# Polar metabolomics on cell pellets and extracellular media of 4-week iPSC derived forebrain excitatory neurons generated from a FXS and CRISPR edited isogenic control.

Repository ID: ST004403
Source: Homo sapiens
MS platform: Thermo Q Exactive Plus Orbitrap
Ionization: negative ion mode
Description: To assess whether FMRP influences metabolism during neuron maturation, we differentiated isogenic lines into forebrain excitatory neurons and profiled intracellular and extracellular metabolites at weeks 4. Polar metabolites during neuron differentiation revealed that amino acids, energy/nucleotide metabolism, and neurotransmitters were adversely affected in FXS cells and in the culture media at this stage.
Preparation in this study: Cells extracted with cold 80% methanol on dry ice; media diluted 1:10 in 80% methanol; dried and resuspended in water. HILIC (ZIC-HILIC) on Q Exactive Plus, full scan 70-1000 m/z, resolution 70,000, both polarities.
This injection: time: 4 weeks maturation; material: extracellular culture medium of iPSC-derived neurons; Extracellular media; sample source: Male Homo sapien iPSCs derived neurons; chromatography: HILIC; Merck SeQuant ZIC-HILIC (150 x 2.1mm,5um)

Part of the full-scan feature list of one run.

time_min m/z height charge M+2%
8.57 166.009 1.7e5 - -
8.57 243.071 1.5e5 - -
8.57 144.014 1.5e5 - -
8.57 285.987 1.3e5 - -
8.57 253.029 9.1e4 - -
8.57 108.041 8.8e4 - -
8.57 126.018 8.7e4 - -
8.57 154.055 8.3e4 - -
8.57 164.001 7.3e4 - -
8.57 279.998 7.2e4 - -
8.57 116.045 6.8e4 - -
8.57 109.076 6.5e4 - -
8.57 247.034 5.9e4 - -
8.57 93.000 5.5e4 - -
8.57 358.072 5.2e4 1 -
8.60 239.040 1.3e5 - -
8.60 355.978 1.0e5 1 -
8.60 358.085 9.4e4 - -
8.60 303.069 8.3e4 - -
8.60 185.118 8.2e4 - -
8.60 113.060 6.8e4 - -
8.60 223.994 5.9e4 - -
8.60 182.012 5.7e4 - -
8.62 214.048 3.0e5 - -
8.62 257.080 6.9e4 - -
8.64 115.003 1.2e5 - -
8.64 156.029 1.1e5 - -
8.64 271.095 9.7e4 - -
8.64 151.039 8.9e4 - -
8.64 164.057 6.4e4 - -
8.64 180.041 6.3e4 - -
8.64 279.100 6.2e4 - -
8.64 215.105 5.5e4 - -
8.67 96.968 2.9e5 - -
8.67 196.022 1.3e5 - -
8.67 123.044 1.0e5 - -
8.67 184.007 9.7e4 - -
8.67 197.058 8.5e4 - -
8.67 106.043 6.3e4 - -
8.69 78.958 1.7e5 - -
8.69 182.058 1.4e5 - -
8.69 213.186 1.0e5 - -
8.69 158.060 8.6e4 - -
8.69 117.055 8.3e4 - -
8.69 131.070 6.2e4 - -
8.69 194.905 5.9e4 - -
8.72 244.059 8.7e4 - -
8.74 117.020 3.1e5 - -
8.74 132.029 1.8e5 - -
8.74 123.030 1.1e5 - -
8.74 149.071 9.5e4 - -
8.74 131.081 7.5e4 - -
8.74 158.126 6.9e4 - -
8.74 139.014 6.7e4 - -
8.74 252.090 6.1e4 - -
8.74 253.121 6.0e4 - -
8.74 247.095 5.8e4 - -
8.76 228.089 3.7e5 - -
8.76 115.014 2.1e5 - -
8.76 243.100 2.0e5 - -
8.76 255.100 1.8e5 - -
8.76 203.057 1.8e5 - -
8.76 212.057 1.4e5 - -
8.76 251.105 1.4e5 1 -
8.76 132.039 1.4e5 - -
8.76 215.009 1.3e5 - -
8.76 230.068 1.3e5 - -
8.76 107.060 1.1e5 - -
8.76 186.067 1.1e5 - -
8.76 109.003 1.0e5 - -
8.76 206.068 9.9e4 - -
8.76 215.057 9.6e4 - -
8.76 131.043 9.6e4 - -
8.76 217.084 9.6e4 - -
8.76 170.072 9.6e4 - -
8.76 259.095 9.5e4 - -
8.76 168.041 9.5e4 - -
8.76 229.073 9.3e4 - -
8.76 180.041 9.2e4 - -
8.76 119.035 9.1e4 - -
8.76 215.068 9.0e4 - -
8.76 239.069 8.7e4 - -
8.76 294.111 8.7e4 - -
8.76 123.066 8.7e4 - -
8.76 176.065 8.4e4 - -
8.76 221.068 8.4e4 - -
8.76 181.051 8.4e4 - -
8.76 124.014 8.4e4 - -
8.76 106.044 8.3e4 - -
8.76 194.056 8.3e4 - -
8.76 174.030 8.2e4 - -
8.76 168.077 7.9e4 - -
8.76 134.054 7.6e4 - -
8.76 123.038 7.5e4 - -
8.76 92.013 7.5e4 - -
8.76 238.073 7.4e4 - -
8.76 189.089 7.3e4 - -
8.76 204.052 7.0e4 - -
8.76 227.094 7.0e4 - -
8.76 260.116 7.0e4 - -
